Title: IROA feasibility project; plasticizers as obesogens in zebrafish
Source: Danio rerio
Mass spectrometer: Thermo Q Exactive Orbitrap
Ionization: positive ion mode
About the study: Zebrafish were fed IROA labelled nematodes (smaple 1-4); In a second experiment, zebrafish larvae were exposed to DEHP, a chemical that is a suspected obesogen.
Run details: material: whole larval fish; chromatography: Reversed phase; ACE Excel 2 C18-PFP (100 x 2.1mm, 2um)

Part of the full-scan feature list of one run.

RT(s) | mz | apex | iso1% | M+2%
41 | 119.001 | 3.8e5 | - | -
41 | 133.061 | 3.7e6 | 4 | 1
41 | 195.967 | 5.2e5 | - | -
41 | 193.081 | 4.1e5 | 7 | -
41 | 88.039 | 3.9e5 | - | -
41 | 98.984 | 5.5e6 | - | -
42 | 126.022 | 1.4e6 | 2 | -
42 | 134.044 | 4.9e6 | 4 | 1
42 | 116.034 | 4.3e5 | 6 | -
42 | 189.160 | 1.3e6 | 9 | -
43 | 147.076 | 1.9e7 | 6 | 1
43 | 130.050 | 5.0e6 | 5 | -
43 | 184.073 | 7.6e5 | 5 | 2
43 | 169.058 | 5.8e5 | 6 | -
43 | 163.071 | 4.5e5 | - | -
43 | 172.956 | 3.5e5 | - | -
43 | 106.086 | 3.4e5 | - | -
43 | 90.055 | 4.6e6 | 3 | -
43 | 74.060 | 3.5e5 | 5 | -
43 | 120.065 | 7.9e6 | 4 | 1
43 | 203.052 | 1.2e6 | 8 | 2
44 | 157.169 | 1.8e6 | 10 | -
44 | 198.097 | 1.3e6 | 7 | 2
44 | 139.531 | 1.1e6 | 2 | 3
44 | 102.055 | 7.6e5 | 4 | -
44 | 180.087 | 3.4e5 | 8 | -
44 | 98.512 | 4.3e5 | 10 | 5
45 | 148.060 | 1.3e7 | 6 | 1
45 | 258.110 | 9.0e5 | 10 | 1
45 | 166.053 | 7.9e6 | 5 | 4
45 | 159.076 | 5.7e5 | 7 | -
46 | 176.103 | 2.3e6 | 6 | 1
46 | 120.102 | 1.3e6 | 6 | -
46 | 104.528 | 4.4e5 | - | -
46 | 95.523 | 3.6e5 | - | -
46 | 211.551 | 5.8e5 | 15 | -
46 | 115.037 | 5.7e5 | 2 | -
46 | 360.150 | 5.3e5 | 17 | 4
46 | 365.105 | 3.7e5 | 14 | -
47 | 104.071 | 1.3e6 | 5 | 2
47 | 310.112 | 3.4e5 | 12 | -
47 | 118.086 | 2.5e7 | 5 | -
47 | 140.068 | 2.4e6 | 5 | -
47 | 257.147 | 2.1e6 | 10 | 1
47 | 156.042 | 5.4e5 | 5 | 9
48 | 159.051 | 5.1e5 | 4 | -
49 | 79.018 | 1.9e6 | - | -
49 | 221.186 | 1.1e6 | 11 | -
49 | 104.107 | 3.5e7 | 6 | -
49 | 177.086 | 7.8e5 | 7 | -
50 | 522.201 | 3.6e5 | 23 | 6
50 | 116.070 | 1.8e7 | 6 | -
50 | 272.065 | 2.0e6 | 21 | -
50 | 145.049 | 4.7e5 | 6 | -
50 | 527.159 | 4.6e5 | 22 | 6
50 | 97.029 | 5.1e5 | 5 | -
50 | 127.039 | 4.8e5 | 7 | -
50 | 85.028 | 4.4e5 | 5 | -
51 | 365.105 | 5.0e5 | 17 | 4
53 | 161.092 | 4.1e5 | 7 | -
53 | 135.095 | 1.9e7 | 4 | -
53 | 132.077 | 2.5e7 | 4 | -
53 | 141.959 | 2.3e6 | - | -
53 | 154.059 | 6.8e5 | 4 | -
53 | 157.077 | 4.5e5 | 5 | -
55 | 114.066 | 6.6e5 | 5 | -
56 | 155.054 | 1.1e6 | 3 | -
56 | 162.112 | 6.9e5 | 7 | -
56 | 127.072 | 4.1e5 | - | -
60 | 203.149 | 1.9e6 | 8 | -
64 | 198.087 | 3.7e6 | 8 | 1
65 | 205.070 | 2.1e6 | 9 | 1
65 | 151.531 | 4.4e5 | - | -
65 | 227.052 | 3.7e5 | 9 | -
66 | 118.086 | 1.7e7 | 6 | -
66 | 72.081 | 9.5e5 | 5 | -
68 | 74.096 | 3.3e5 | 6 | -
69 | 79.021 | 3.9e7 | 2 | 5
69 | 101.003 | 8.4e6 | 2 | 5
69 | 157.035 | 4.0e6 | 4 | 9
69 | 179.017 | 9.3e5 | 4 | 9
69 | 109.019 | 8.3e5 | - | -
69 | 97.512 | 5.7e5 | - | -
69 | 162.973 | 4.4e5 | 3 | 7
69 | 116.005 | 3.4e5 | - | -
69 | 129.102 | 3.9e5 | 7 | -
70 | 187.107 | 3.4e5 | 9 | -
71 | 103.520 | 3.9e5 | - | -
72 | 115.028 | 5.8e5 | - | -
78 | 227.086 | 3.7e5 | 5 | -
78 | 182.985 | 1.5e6 | 6 | -
78 | 102.034 | 1.1e6 | - | -
84 | 176.055 | 4.1e5 | 7 | -
86 | 129.052 | 4.5e5 | 5 | -
87 | 152.056 | 9.9e6 | 6 | -
87 | 174.039 | 1.7e6 | 5 | -
94 | 244.092 | 4.1e5 | 11 | -
94 | 123.055 | 4.3e5 | 7 | -
98 | 97.029 | 5.7e5 | 6 | -
105 | 130.050 | 1.3e6 | 5 | -
106 | 169.036 | 2.0e6 | 6 | 1
110 | 139.517 | 4.1e5 | - | -
110 | 134.035 | 5.9e6 | - | -
110 | 221.036 | 4.9e6 | 0 | 2
110 | 216.081 | 4.7e6 | 0 | 1
110 | 148.523 | 3.2e6 | 1 | 3
110 | 152.045 | 2.8e6 | - | -
110 | 157.528 | 2.1e6 | 2 | 2
110 | 181.043 | 1.9e6 | - | -
110 | 199.054 | 1.3e6 | - | -
110 | 218.028 | 1.3e6 | 3 | 10
110 | 163.033 | 1.0e6 | - | -
110 | 145.023 | 9.0e5 | - | -
110 | 160.031 | 6.9e5 | - | -
110 | 125.018 | 4.2e5 | - | -
118 | 137.045 | 6.3e6 | 5 | -
118 | 159.027 | 2.0e6 | 5 | -
118 | 152.070 | 4.7e5 | 7 | -
120 | 102.034 | 4.1e5 | - | -
121 | 116.053 | 3.4e5 | - | -
131 | 112.050 | 4.4e5 | 6 | -
132 | 132.102 | 8.9e6 | 7 | -
132 | 86.097 | 6.7e5 | 6 | -
134 | 105.037 | 9.6e5 | - | -
145 | 153.041 | 1.0e6 | 6 | -
149 | 142.164 | 1.6e7 | 6 | 1
149 | 141.158 | 1.9e6 | - | -
149 | 96.159 | 8.3e5 | 6 | -
151 | 86.096 | 1.2e6 | - | -
151 | 138.122 | 3.4e7 | 0 | -
151 | 132.101 | 1.9e7 | 7 | -
151 | 91.113 | 2.5e6 | 1 | -
151 | 137.118 | 9.3e5 | - | -
164 | 113.034 | 3.8e5 | 6 | -
172 | 139.050 | 8.0e5 | 6 | -
182 | 116.107 | 1.2e6 | 7 | -
201 | 102.034 | 3.4e5 | - | -
202 | 128.019 | 4.3e5 | - | -
203 | 188.101 | 1.0e7 | 3 | 1
203 | 182.081 | 5.1e6 | 10 | 1
203 | 171.075 | 8.9e5 | 4 | 1
203 | 165.054 | 5.6e5 | 9 | -
203 | 142.096 | 5.3e5 | 2 | -
203 | 136.076 | 3.3e5 | 10 | -
205 | 139.982 | 9.4e5 | - | -
213 | 180.051 | 1.1e6 | - | -
234 | 159.969 | 1.4e6 | - | -
251 | 173.078 | 4.6e5 | 7 | -
282 | 83.022 | 4.4e5 | - | -
299 | 102.970 | 5.8e5 | - | -
310 | 84.960 | 9.0e5 | - | -
319 | 254.088 | 6.4e5 | - | -
319 | 176.040 | 3.5e5 | 12 | -
337 | 152.070 | 4.2e5 | 8 | -
362 | 90.055 | 5.3e5 | 4 | -
365 | 137.045 | 5.4e6 | 5 | -
365 | 269.087 | 2.4e6 | 11 | 1
365 | 291.069 | 8.0e5 | 12 | 1
374 | 284.098 | 1.8e6 | 11 | 2
374 | 152.056 | 6.8e5 | 6 | -
375 | 156.138 | 5.2e5 | 10 | -
376 | 83.060 | 1.9e6 | 6 | -
376 | 172.106 | 3.9e7 | 3 | -
376 | 166.086 | 1.7e7 | 10 | 1
376 | 126.101 | 5.4e6 | 2 | -
376 | 120.081 | 2.6e6 | 8 | -
376 | 171.103 | 1.5e6 | - | -
376 | 162.998 | 5.6e5 | - | -
376 | 102.128 | 4.9e5 | - | -
381 | 137.045 | 1.2e6 | 5 | -
383 | 122.547 | 4.7e5 | - | -
384 | 152.056 | 6.7e5 | 6 | -
384 | 268.104 | 3.7e5 | - | -
388 | 157.083 | 4.7e5 | 6 | -
393 | 145.035 | 3.6e5 | - | -
397 | 139.073 | 1.2e6 | 6 | -
397 | 119.049 | 6.3e5 | - | -
397 | 107.541 | 3.6e5 | - | -
397 | 99.080 | 5.6e5 | 7 | -
397 | 128.054 | 3.7e5 | - | -
397 | 116.546 | 3.6e5 | - | -
398 | 127.050 | 8.8e5 | - | -
399 | 217.104 | 2.7e6 | 9 | 1
399 | 195.122 | 2.0e6 | 8 | 1
399 | 194.118 | 9.1e5 | - | -
399 | 240.180 | 5.1e5 | 12 | -
402 | 244.128 | 6.9e5 | - | -
405 | 98.512 | 1.8e6 | - | -
406 | 244.128 | 8.3e5 | - | -
406 | 236.110 | 3.6e5 | 17 | -
409 | 135.102 | 6.0e5 | 7 | -
409 | 157.083 | 6.0e5 | 6 | -
411 | 138.091 | 7.3e5 | 8 | -
411 | 70.012 | 8.5e5 | - | -
414 | 122.097 | 5.0e5 | 9 | -
414 | 111.044 | 3.7e5 | 7 | -
416 | 236.077 | 4.9e5 | - | -
417 | 238.092 | 1.3e6 | 10 | -
417 | 260.075 | 3.4e5 | 9 | -
420 | 236.077 | 1.3e6 | 9 | -
420 | 188.039 | 3.9e5 | 15 | -
421 | 122.547 | 3.6e5 | - | -
424 | 239.148 | 7.4e5 | 10 | 2
424 | 261.131 | 6.4e5 | 12 | 2
424 | 256.175 | 3.6e5 | 13 | -
425 | 114.091 | 2.5e6 | 8 | -
425 | 136.073 | 3.5e5 | 7 | -
425 | 113.059 | 4.5e5 | 6 | -
427 | 99.512 | 3.4e5 | - | -
429 | 70.012 | 8.8e5 | - | -
436 | 158.961 | 8.7e5 | - | -
436 | 82.537 | 6.0e5 | - | -
440 | 300.201 | 4.8e5 | 13 | -
442 | 144.982 | 3.4e5 | 5 | -
442 | 122.547 | 4.7e5 | - | -
443 | 150.127 | 1.5e6 | 11 | -
443 | 192.138 | 3.7e5 | 13 | -
443 | 296.097 | 9.4e6 | 12 | 2
443 | 188.039 | 4.1e6 | 15 | -
443 | 318.079 | 4.1e6 | 12 | 2
443 | 278.089 | 3.8e6 | 12 | 2
443 | 236.077 | 3.4e6 | 9 | 1
443 | 83.060 | 1.8e6 | 6 | -
443 | 197.045 | 1.5e6 | 13 | -
443 | 185.537 | 8.7e5 | 11 | -
443 | 176.531 | 8.4e5 | 13 | -
443 | 315.071 | 7.0e5 | 29 | -
443 | 208.552 | 4.4e5 | 19 | -
443 | 380.050 | 3.4e5 | 13 | -
448 | 70.012 | 8.9e5 | - | -
451 | 122.547 | 6.0e5 | - | -
452 | 344.226 | 4.7e5 | 17 | 2
454 | 294.083 | 5.3e5 | 13 | -
456 | 171.099 | 1.4e6 | 8 | 1
456 | 149.117 | 8.4e5 | - | -
456 | 169.086 | 3.3e5 | 10 | -
459 | 83.060 | 5.2e6 | 6 | -
459 | 230.097 | 3.2e6 | 18 | -
459 | 162.110 | 8.0e5 | 9 | -
459 | 157.063 | 4.0e5 | - | -
459 | 208.116 | 1.1e8 | 18 | 1
459 | 191.089 | 3.0e7 | 13 | 1
459 | 238.115 | 6.2e6 | - | -
459 | 205.097 | 5.9e6 | 14 | -
459 | 207.110 | 3.3e6 | - | -
459 | 167.012 | 1.7e6 | - | -
459 | 188.070 | 1.7e6 | 12 | -
459 | 169.125 | 1.4e6 | - | -
459 | 139.095 | 1.3e6 | - | -
459 | 423.243 | 1.3e6 | 20 | -
459 | 155.090 | 9.6e5 | - | -
459 | 190.083 | 9.0e5 | - | -
459 | 214.127 | 8.7e5 | - | -
459 | 237.113 | 6.9e5 | - | -
459 | 132.077 | 5.6e5 | 5 | -
459 | 126.092 | 5.5e5 | - | -
459 | 147.066 | 5.5e5 | 4 | -
459 | 415.224 | 3.8e5 | 36 | -
459 | 300.086 | 3.8e5 | - | -
459 | 134.093 | 3.7e5 | - | -
459 | 216.133 | 2.3e8 | 0 | -
459 | 199.108 | 5.5e7 | 0 | -
459 | 215.130 | 2.1e7 | - | -
459 | 198.104 | 5.2e6 | - | -
459 | 431.259 | 1.4e6 | - | -
459 | 141.110 | 7.6e5 | - | -
459 | 125.083 | 4.3e5 | - | -
459 | 76.030 | 3.3e5 | - | -
460 | 217.130 | 1.5e6 | - | -
460 | 154.114 | 4.2e5 | - | -
460 | 70.012 | 1.1e6 | - | -
460 | 254.088 | 5.6e5 | - | -
460 | 170.109 | 5.5e5 | - | -
460 | 220.116 | 5.0e5 | 15 | -
460 | 111.039 | 2.8e6 | - | -
460 | 79.018 | 1.7e6 | - | -
460 | 228.133 | 1.1e6 | - | -
460 | 132.475 | 6.7e5 | 30 | -
461 | 99.531 | 7.5e6 | - | -
461 | 100.033 | 5.7e5 | - | -
461 | 140.068 | 9.5e5 | - | -
461 | 198.209 | 6.8e5 | - | -
463 | 388.252 | 3.4e5 | 18 | 4
469 | 70.012 | 9.3e5 | - | -
471 | 70.012 | 9.4e5 | - | -
471 | 158.096 | 3.4e5 | 13 | -
472 | 138.091 | 1.2e6 | 9 | -
472 | 130.159 | 1.2e6 | 9 | -
473 | 209.078 | 3.8e5 | 12 | -
474 | 198.106 | 2.7e7 | 9 | 1
474 | 180.070 | 9.6e5 | 17 | -
474 | 168.562 | 7.9e5 | 12 | -
474 | 83.060 | 1.8e6 | 6 | -
478 | 216.138 | 4.7e5 | 15 | -
482 | 155.118 | 8.6e5 | 8 | -
487 | 220.116 | 1.6e7 | 17 | 1
487 | 146.093 | 1.2e6 | 8 | -
487 | 219.110 | 5.1e5 | - | -
488 | 228.133 | 3.1e7 | - | -
488 | 227.130 | 2.8e6 | - | -
488 | 83.060 | 2.7e6 | 5 | -
488 | 153.111 | 2.4e6 | 1 | -
488 | 217.097 | 7.2e5 | 17 | -
488 | 181.125 | 4.8e5 | - | -
488 | 229.139 | 3.6e5 | - | -
488 | 111.039 | 2.6e6 | - | -
491 | 92.522 | 4.2e5 | - | -
499 | 90.526 | 1.5e7 | - | -
499 | 70.012 | 9.5e5 | - | -
499 | 91.027 | 1.0e6 | - | -
501 | 271.115 | 5.1e5 | 12 | -
504 | 295.114 | 4.1e5 | 14 | -
506 | 271.114 | 6.0e5 | 13 | 2
509 | 81.521 | 2.7e6 | - | -
510 | 171.992 | 4.3e5 | - | -
510 | 213.018 | 5.0e5 | 8 | -
511 | 134.045 | 3.8e7 | 4 | 1
511 | 178.035 | 5.8e6 | 6 | 1
511 | 256.079 | 4.8e6 | 9 | 2
511 | 138.013 | 4.1e6 | - | -
511 | 83.060 | 2.4e6 | 5 | -
511 | 116.034 | 2.4e6 | 5 | -
511 | 132.029 | 1.8e6 | 4 | 8
511 | 88.039 | 1.5e6 | 4 | -
511 | 160.024 | 1.4e6 | 5 | -
511 | 197.007 | 9.4e5 | 12 | -
511 | 74.024 | 4.4e5 | - | -
511 | 200.017 | 3.7e5 | 5 | -
511 | 147.018 | 3.6e5 | - | -
511 | 149.521 | 3.8e6 | 2 | 2
511 | 129.007 | 1.0e6 | - | -
511 | 127.526 | 4.2e5 | - | -
511 | 116.018 | 4.1e5 | - | -
511 | 150.023 | 3.7e5 | 17 | -
511 | 88.023 | 3.9e5 | - | -
512 | 79.018 | 7.3e5 | - | -
512 | 283.115 | 4.4e5 | 13 | -
512 | 140.068 | 6.5e5 | - | -
514 | 81.521 | 2.7e6 | - | -
514 | 157.085 | 4.8e5 | 9 | -
514 | 148.052 | 3.6e5 | - | -
520 | 271.114 | 4.8e5 | 11 | -
520 | 149.045 | 3.5e5 | - | -
522 | 329.156 | 3.9e5 | 14 | -
523 | 167.083 | 6.1e6 | 7 | -
523 | 111.020 | 9.3e5 | - | -
523 | 189.065 | 7.8e5 | - | -
523 | 139.051 | 4.0e5 | 14 | -
524 | 79.018 | 6.5e5 | - | -
524 | 212.118 | 5.0e5 | 13 | -
526 | 82.537 | 5.5e5 | - | -
527 | 163.133 | 8.9e6 | 9 | 1
527 | 185.115 | 6.9e6 | 8 | 1
527 | 83.060 | 1.3e6 | - | -
527 | 107.070 | 1.1e6 | - | -
527 | 180.159 | 9.6e5 | 9 | -
527 | 208.190 | 4.1e5 | 12 | -
530 | 329.156 | 3.7e5 | 14 | -
536 | 239.088 | 7.0e5 | 9 | -
536 | 271.114 | 5.1e5 | 12 | -
536 | 217.107 | 3.8e5 | 12 | -
540 | 81.521 | 2.9e6 | - | -
542 | 207.158 | 3.5e5 | 11 | -
543 | 329.156 | 3.9e5 | 13 | -
549 | 329.156 | 3.4e5 | 15 | -
551 | 81.521 | 3.3e6 | - | -
551 | 122.547 | 1.7e6 | - | -
551 | 110.020 | 1.5e6 | - | -
554 | 171.101 | 1.0e6 | 9 | -
554 | 155.059 | 7.7e5 | 14 | -
554 | 189.112 | 5.8e5 | 9 | -
555 | 92.522 | 3.9e5 | - | -
560 | 81.521 | 2.9e6 | - | -
561 | 183.078 | 5.5e5 | 7 | 3
562 | 213.109 | 3.0e6 | 10 | 1
562 | 171.149 | 1.1e6 | 9 | -
562 | 191.128 | 3.8e6 | 10 | 3
562 | 101.060 | 1.5e6 | 8 | -
562 | 208.155 | 8.1e5 | 10 | -
562 | 131.106 | 6.1e5 | 8 | -
563 | 81.521 | 3.0e6 | - | -
565 | 81.521 | 3.0e6 | - | -
566 | 81.520 | 2.9e6 | - | -
569 | 81.521 | 3.0e6 | - | -
572 | 81.521 | 3.1e6 | - | -
576 | 218.211 | 8.8e5 | 13 | -
577 | 81.521 | 2.9e6 | - | -
580 | 81.521 | 3.1e6 | - | -
582 | 104.030 | 4.4e5 | - | -
583 | 81.521 | 3.1e6 | - | -
586 | 233.078 | 7.3e5 | 13 | -
587 | 81.520 | 3.1e6 | - | -
588 | 70.012 | 8.2e5 | - | -
588 | 94.045 | 6.8e5 | - | -
594 | 81.521 | 3.1e6 | - | -
595 | 102.034 | 1.7e7 | - | -
595 | 81.521 | 3.2e6 | - | -
598 | 81.520 | 3.0e6 | - | -
601 | 182.080 | 1.0e8 | 10 | 1
601 | 165.054 | 9.6e6 | 10 | 1
